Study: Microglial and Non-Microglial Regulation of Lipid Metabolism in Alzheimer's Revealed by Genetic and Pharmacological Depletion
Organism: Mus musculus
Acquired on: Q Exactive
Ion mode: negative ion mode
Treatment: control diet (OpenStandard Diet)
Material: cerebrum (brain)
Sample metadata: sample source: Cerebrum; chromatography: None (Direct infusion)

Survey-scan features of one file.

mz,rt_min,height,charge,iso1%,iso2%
628.909,1.55,6.8e4,-,-,-
922.918,1.55,6.7e4,-,-,-
804.573,1.55,6.7e4,-,-,-
593.950,1.55,6.5e4,-,-,-
784.431,1.55,6.4e4,1,79,-
984.417,1.55,6.4e4,-,-,-
645.910,1.55,6.3e4,-,-,-
595.913,1.55,6.1e4,-,-,-
887.475,1.55,6.1e4,-,-,-
832.546,1.55,5.5e4,1,46,-
773.530,1.55,5.5e4,-,-,-
700.525,1.55,5.3e4,-,-,-
975.416,1.55,5.3e4,-,-,-
868.948,1.55,5.3e4,-,-,-
951.422,1.55,5.3e4,-,-,-
726.541,1.55,5.3e4,-,-,-
980.935,1.55,5.3e4,-,-,-
854.931,1.55,5.1e4,-,-,-
761.491,1.55,5.0e4,-,-,-
795.441,1.55,5.0e4,-,-,-
679.358,1.55,5.0e4,1,46,-
886.604,1.55,5.0e4,-,-,-
808.547,1.55,4.9e4,-,-,-
754.938,1.55,4.9e4,-,-,-
907.635,1.55,4.9e4,-,-,-
658.379,1.55,4.8e4,-,-,-
863.562,1.55,4.8e4,-,-,-
928.889,1.55,4.6e4,-,-,-
816.529,1.55,4.5e4,-,-,-
822.575,1.55,4.4e4,-,-,-
766.929,1.55,4.3e4,-,-,-
967.417,1.55,4.3e4,2,143,-
702.513,1.55,4.3e4,-,-,-
954.923,1.55,4.2e4,-,-,-
735.441,1.55,4.2e4,-,-,-
745.903,1.55,4.2e4,-,-,-
661.904,1.55,4.2e4,-,-,-
830.945,1.55,4.1e4,-,-,-
600.510,1.55,4.1e4,-,-,-
764.521,1.55,4.1e4,-,-,-
844.639,1.55,4.0e4,-,-,-
820.510,1.55,3.9e4,-,-,-
723.949,1.55,3.9e4,-,-,-
820.930,1.55,3.9e4,-,-,-
587.953,1.55,3.8e4,-,-,-
746.946,1.55,3.8e4,-,-,-
597.426,1.55,3.7e4,-,-,-
742.441,1.55,3.7e4,-,-,-
722.450,1.55,3.6e4,-,-,-
912.390,1.55,3.6e4,-,-,-
771.391,1.55,3.5e4,-,-,-
918.831,1.55,3.5e4,-,-,-
840.528,1.55,3.4e4,-,-,-
802.557,1.55,3.4e4,-,-,-
772.526,1.55,3.4e4,-,-,-
670.459,1.55,3.4e4,-,-,-
728.557,1.55,3.4e4,-,-,-
917.420,1.55,3.3e4,1,90,-
646.953,1.55,3.3e4,-,-,-
724.984,1.55,3.2e4,-,-,-
601.320,1.55,3.2e4,-,-,-
738.957,1.55,3.2e4,-,-,-
552.455,1.55,3.0e4,-,-,-
668.945,1.55,2.5e4,-,-,-
782.494,1.55,2.3e4,-,-,-
603.948,1.56,2.8e4,-,-,-
570.951,1.56,2.7e4,-,-,-
654.945,1.58,2.8e4,-,-,-
858.428,1.58,2.3e4,-,-,-
996.971,1.59,3.9e4,-,-,-
858.468,1.59,3.7e4,-,-,-
972.914,1.59,3.2e4,-,-,-
588.301,1.59,2.3e4,-,-,-
724.482,1.59,1.9e4,-,-,-
854.493,1.59,1.8e4,-,-,-
821.542,1.59,1.8e4,-,-,-
607.455,1.59,1.8e4,-,-,-
845.896,1.59,1.7e4,-,-,-
885.430,1.59,1.6e4,-,-,-
774.936,1.60,7.1e4,-,-,-
887.844,1.60,5.6e4,-,-,-
863.562,1.60,5.4e4,-,-,-
865.499,1.60,5.3e4,-,-,-
748.482,1.60,4.5e4,-,-,-
814.557,1.60,4.2e4,-,-,-
773.529,1.60,4.1e4,-,-,-
809.515,1.60,3.9e4,-,-,-
739.001,1.60,3.5e4,-,-,-
812.541,1.60,3.4e4,-,-,-
943.926,1.60,3.4e4,-,-,-
769.499,1.60,3.1e4,-,-,-
613.300,1.60,3.1e4,-,-,-
681.471,1.60,2.8e4,-,-,-
609.442,1.60,2.5e4,-,-,-
735.475,1.60,2.4e4,-,-,-
751.544,1.60,2.2e4,-,-,-
728.009,1.60,1.9e4,-,-,-
940.826,1.60,1.9e4,-,-,-
825.452,1.60,1.8e4,-,-,-
753.954,1.60,1.7e4,-,-,-
872.838,1.60,1.7e4,-,-,-
968.423,1.60,1.6e4,-,-,-
888.478,1.63,1.5e4,-,-,-
995.381,1.63,1.1e4,-,-,-
659.547,1.66,7.0e4,-,-,-
972.831,1.66,6.5e4,-,-,-
619.915,1.66,5.7e4,-,-,-
916.918,1.66,5.7e4,-,-,-
751.436,1.66,5.5e4,-,-,-
934.941,1.66,5.0e4,-,-,-
862.605,1.66,4.8e4,-,-,-
874.928,1.66,4.6e4,-,-,-
951.422,1.66,3.8e4,-,-,-
795.441,1.66,3.6e4,-,-,-
962.970,1.66,3.5e4,-,-,-
822.575,1.66,3.5e4,-,-,-
754.938,1.66,3.2e4,-,-,-
634.335,1.66,3.0e4,-,-,-
742.536,1.66,3.0e4,-,-,-
727.443,1.66,2.9e4,-,-,-
593.284,1.66,2.8e4,-,-,-
750.498,1.66,2.7e4,2,95,-
775.436,1.66,2.7e4,-,-,-
770.526,1.66,2.7e4,-,-,-
551.187,1.66,2.6e4,-,-,-
758.530,1.66,2.4e4,-,-,-
936.839,1.66,2.4e4,-,-,-
770.950,1.66,2.2e4,-,-,-
712.368,1.66,2.0e4,-,-,-
974.827,1.66,2.0e4,-,-,-
744.552,1.66,2.0e4,-,-,-
807.547,1.66,1.9e4,-,-,-
603.270,1.66,1.9e4,-,-,-
653.907,1.66,1.9e4,-,-,-
643.552,1.66,1.9e4,-,-,-
836.941,1.66,1.8e4,-,-,-
720.937,1.66,1.8e4,-,-,-
862.393,1.66,1.8e4,-,-,-
844.559,1.66,1.7e4,-,-,-
623.955,1.66,1.7e4,-,-,-
749.530,1.66,1.7e4,-,-,-
667.321,1.66,1.6e4,-,-,-
679.357,1.67,5.3e4,-,-,-
910.549,1.67,4.4e4,-,-,-
879.603,1.67,3.7e4,-,-,-
761.513,1.67,3.6e4,-,-,-
907.634,1.67,3.6e4,-,-,-
808.511,1.67,3.3e4,-,-,-
817.576,1.67,3.2e4,-,-,-
893.930,1.67,3.0e4,-,-,-
760.483,1.67,2.2e4,-,-,-
620.417,1.67,2.1e4,-,-,-
797.529,1.67,2.0e4,-,-,-
638.293,1.67,2.0e4,-,-,-
821.513,1.67,1.9e4,-,-,-
773.993,1.67,1.8e4,-,-,-
826.876,1.67,1.7e4,-,-,-
630.264,1.67,1.7e4,-,-,-
825.545,1.67,3.4e4,-,-,-
737.491,1.67,2.8e4,-,-,-
695.906,1.67,2.4e4,-,-,-
748.985,1.67,2.0e4,-,-,-
781.951,1.67,1.5e4,-,-,-
801.935,1.67,1.5e4,-,-,-
927.933,1.67,1.2e4,-,-,-
661.544,1.67,1.2e4,-,-,-
826.512,1.67,1.1e4,-,-,-
738.958,1.70,1.4e4,-,-,-
720.400,1.70,1.1e4,-,-,-
888.933,1.71,1.2e4,-,-,-
797.546,1.71,1.0e4,-,-,-
899.919,1.71,7.5e3,-,-,-
909.869,1.72,9.5e3,-,-,-
624.299,1.74,1.1e4,-,-,-
986.931,1.74,8.1e3,-,-,-
788.941,1.75,1.2e4,-,-,-
700.525,1.76,1.3e4,-,-,-
943.800,1.76,1.2e4,-,-,-
778.572,1.76,9.5e3,-,-,-
667.321,1.76,9.4e3,-,-,-
887.607,1.79,1.2e4,-,-,-
588.301,1.80,1.5e4,-,-,-
821.543,1.80,1.3e4,-,-,-
864.565,1.80,1.3e4,-,-,-
758.531,1.80,1.1e4,-,-,-
825.432,1.80,1.1e4,-,-,-
665.349,1.80,1.0e4,-,-,-
603.271,1.80,9.7e3,-,-,-
727.506,1.80,9.0e3,-,-,-
853.843,1.80,8.9e3,-,-,-
992.415,1.85,5.6e4,-,-,-
551.953,1.85,5.0e4,-,-,-
868.947,1.85,4.7e4,-,-,-
791.936,1.85,3.8e4,-,-,-
988.841,1.85,2.9e4,-,-,-
768.954,1.85,2.0e4,-,-,-
720.937,1.85,1.9e4,-,-,-
654.945,1.85,1.8e4,-,-,-
967.417,1.85,1.8e4,-,-,-
820.929,1.85,1.6e4,-,-,-
